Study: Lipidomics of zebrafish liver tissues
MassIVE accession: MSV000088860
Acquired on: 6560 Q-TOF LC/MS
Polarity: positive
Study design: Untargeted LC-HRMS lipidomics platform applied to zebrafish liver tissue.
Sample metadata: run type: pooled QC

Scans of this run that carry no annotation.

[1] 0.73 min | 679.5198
89.055;2 / 100.111;2 / 209.164;1 / 210.149;1 / 226.187;1 / 239.122;1 / 253.152;1 / 309.257;1 / 326.284;1 / 356.918;1 /
401.299;1 / 435.337;1 / 436.309;1 / 453.344;1 / 552.451;1 / 561.406;1 / 569.478;1 / 643.499;1 / 661.501;10 / 662.501;1 /
670.825;1 / 679.512;100

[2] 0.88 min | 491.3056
127.079;15 / 200.971;10 / 228.158;10 / 277.103;6 / 383.129;6 / 416.098;4 / 491.299;100

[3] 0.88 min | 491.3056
218.094;11 / 259.116;16 / 318.944;7 / 398.222;8 / 409.053;6 / 491.302;100

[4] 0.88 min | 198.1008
69.045;2 / 70.048;16 / 82.046;2 / 84.064;1 / 85.067;10 / 95.051;2 / 98.043;2 / 110.042;4 / 112.056;1 / 112.078;24 /
113.079;1 / 124.044;4 / 138.057;2 / 140.073;100 / 141.078;2 / 198.098;24

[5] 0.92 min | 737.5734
89.061;4 / 133.082;2 / 175.094;3 / 316.178;3 / 435.323;2 / 483.277;1 / 543.308;5 / 662.498;3 / 679.433;2 / 679.511;100 /
679.824;1 / 680.209;1 / 680.510;16 / 719.401;2 / 729.930;4 / 737.563;27

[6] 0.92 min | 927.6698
104.104;3 / 866.335;5 / 927.663;100

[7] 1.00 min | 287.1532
64.978;9 / 81.045;22 / 122.070;100 / 122.104;1 / 131.086;5 / 166.997;6 / 243.118;6 / 252.195;7

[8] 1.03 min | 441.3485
98.093;2 / 122.087;10 / 129.100;8 / 157.031;3 / 198.149;19 / 228.157;15 / 245.198;5 / 288.166;8 / 314.282;8 / 354.237;9 /
355.227;3 / 406.311;6 / 423.325;5 / 424.319;2 / 425.320;8 / 441.343;100

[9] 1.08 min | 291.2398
85.029;100 / 86.032;3 / 109.101;1 / 127.112;4 / 147.121;3 / 229.144;21 / 291.237;83

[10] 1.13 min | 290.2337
85.028;100 / 127.112;4 / 147.120;3 / 229.143;15 / 290.230;1

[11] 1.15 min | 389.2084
98.974;19 / 182.997;56 / 183.071;3 / 243.093;3 / 283.118;10 / 327.111;100 / 328.116;9 / 358.660;3 / 389.203;37

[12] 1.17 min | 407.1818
64.979;10 / 113.962;11 / 147.121;4 / 156.027;10 / 189.123;10 / 200.968;72 / 272.905;7 / 285.060;19 / 345.082;30 / 346.939;9 /
388.152;5 / 389.204;22 / 407.178;100

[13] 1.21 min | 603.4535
107.010;14 / 170.103;2 / 251.126;100 / 291.237;3 / 313.217;39 / 314.227;1 / 407.176;3 / 432.030;4

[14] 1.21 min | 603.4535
251.126;18 / 313.218;100 / 314.222;11 / 467.918;2 / 487.015;4

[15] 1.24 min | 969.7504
229.139;5 / 291.236;100 / 292.237;8 / 295.026;2 / 679.344;15 / 969.738;39

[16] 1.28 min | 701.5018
87.044;100 / 291.232;90

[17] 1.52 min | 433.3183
76.038;3 / 77.047;2 / 78.046;4 / 99.080;7 / 111.080;4 / 128.114;2 / 156.065;2 / 176.115;3 / 190.877;4 / 199.091;1 /
199.121;5 / 209.128;4 / 212.128;3 / 217.186;4 / 227.141;12 / 231.202;8 / 232.179;2 / 245.218;9 / 258.225;8 / 322.259;8 /
323.262;4 / 330.951;2 / 339.268;4 / 340.268;10 / 341.278;27 / 370.235;3 / 398.296;3 / 415.304;39 / 416.256;7 / 416.310;100

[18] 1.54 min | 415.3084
79.057;6 / 82.075;38 / 108.089;21 / 111.077;24 / 133.086;10 / 145.097;23 / 158.082;20 / 167.084;5 / 187.142;18 / 198.136;11 /
201.129;6 / 210.134;13 / 213.133;32 / 214.115;12 / 216.184;7 / 227.143;35 / 242.164;16 / 245.218;22 / 256.964;32 / 299.264;12 /
323.269;17 / 331.208;9 / 340.269;28 / 341.278;67 / 374.944;5 / 415.303;100

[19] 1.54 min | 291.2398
85.028;100 / 86.031;3 / 127.109;2 / 127.160;1 / 131.070;1 / 147.120;4 / 229.144;23 / 230.146;2 / 291.236;71

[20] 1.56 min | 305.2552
85.028;96 / 123.116;10 / 235.182;9 / 243.170;13 / 244.158;9 / 266.917;8 / 305.252;100

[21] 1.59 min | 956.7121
69.070;8 / 341.276;4 / 342.283;4 / 370.234;3 / 415.301;11 / 415.984;3 / 416.309;11 / 434.319;64 / 434.974;2 / 435.324;4 /
438.704;6 / 452.331;70 / 452.872;3 / 453.334;11 / 469.337;2 / 470.341;100 / 471.343;11 / 487.209;2 / 510.290;3 / 915.151;3 /
938.820;3 / 939.668;32 / 940.679;5

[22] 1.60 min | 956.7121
341.282;3 / 415.302;5 / 416.307;8 / 434.321;22 / 435.323;3 / 452.334;16 / 453.344;3 / 470.340;60 / 487.363;4 / 844.187;3 /
892.327;3 / 921.665;5 / 939.672;100 / 940.581;1 / 940.677;21 / 940.826;3

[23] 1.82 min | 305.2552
71.048;8 / 85.027;9 / 99.044;100 / 100.048;6 / 185.114;14 / 243.155;7 / 305.252;67

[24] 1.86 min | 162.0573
65.039;100 / 82.013;31 / 92.048;38 / 122.084;20

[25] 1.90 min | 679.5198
309.251;9 / 583.725;5 / 652.736;10 / 679.511;100

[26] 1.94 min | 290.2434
85.028;100 / 104.993;3 / 127.115;7 / 189.021;4 / 229.146;21

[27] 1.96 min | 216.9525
98.976;5 / 114.918;27 / 146.120;5 / 174.935;14 / 216.949;100

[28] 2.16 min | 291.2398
85.029;100 / 157.102;8 / 229.144;29 / 291.237;76

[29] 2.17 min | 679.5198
90.054;5 / 464.832;6 / 575.303;4 / 661.492;28 / 662.489;12 / 679.511;100

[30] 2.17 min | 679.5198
97.067;49 / 386.755;100 / 386.843;6 / 481.848;11 / 636.454;18 / 674.070;63

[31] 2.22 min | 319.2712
85.028;52 / 86.101;2 / 95.084;4 / 113.060;12 / 155.142;3 / 257.175;25 / 273.142;2 / 319.268;100

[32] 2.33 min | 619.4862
97.063;11 / 123.081;4 / 470.931;2 / 603.406;2 / 619.479;100

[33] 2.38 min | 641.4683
64.975;19 / 69.033;49 / 315.047;6 / 394.186;10 / 601.918;9 / 641.462;100

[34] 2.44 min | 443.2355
87.041;11 / 157.084;11 / 369.186;7 / 386.180;5 / 443.233;100

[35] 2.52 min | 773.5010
207.101;5 / 398.098;1 / 398.241;100 / 399.243;17 / 602.395;1 / 643.209;2 / 773.490;21

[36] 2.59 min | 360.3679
60.055;9 / 67.055;15 / 109.029;11 / 125.021;13 / 139.076;9 / 147.079;5 / 149.132;14 / 213.052;13 / 250.152;6 / 360.363;100

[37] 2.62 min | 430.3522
81.070;2 / 99.109;2 / 105.071;2 / 131.083;1 / 132.089;2 / 135.117;3 / 148.119;1 / 149.131;2 / 163.142;3 / 179.173;1 /
186.139;2 / 189.126;2 / 191.174;2 / 197.136;2 / 209.133;3 / 216.181;5 / 217.189;5 / 219.204;2 / 227.143;2 / 233.220;3 /
234.122;1 / 245.153;6 / 245.218;2 / 257.224;2 / 259.169;3 / 261.182;2 / 281.186;2 / 299.198;3 / 313.212;1 / 323.264;3 /
341.279;6 / 342.275;2 / 358.283;19 / 359.288;100 / 360.291;11 / 377.296;6

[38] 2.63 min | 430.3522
89.057;1 / 121.100;2 / 136.120;2 / 147.115;1 / 153.091;2 / 177.158;1 / 185.133;1 / 193.121;2 / 200.153;1 / 217.188;2 /
273.186;2 / 322.259;1 / 323.265;3 / 339.018;1 / 340.269;2 / 341.276;7 / 358.281;28 / 359.288;100 / 360.288;9 / 376.295;2 /
377.299;79 / 378.301;8 / 430.347;1

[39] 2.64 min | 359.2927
67.058;2 / 95.085;7 / 96.086;9 / 104.991;16 / 121.028;9 / 144.093;7 / 167.069;4 / 173.129;4 / 174.101;5 / 182.123;14 /
203.169;12 / 216.180;13 / 217.184;10 / 222.188;6 / 225.119;7 / 227.139;10 / 248.177;6 / 249.183;4 / 253.193;6 / 273.182;8 /
341.090;2 / 341.270;16 / 342.206;11 / 359.289;100

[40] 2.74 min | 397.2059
78.045;16 / 113.057;11 / 119.085;100 / 121.102;21 / 133.064;15 / 363.246;33 / 363.315;4
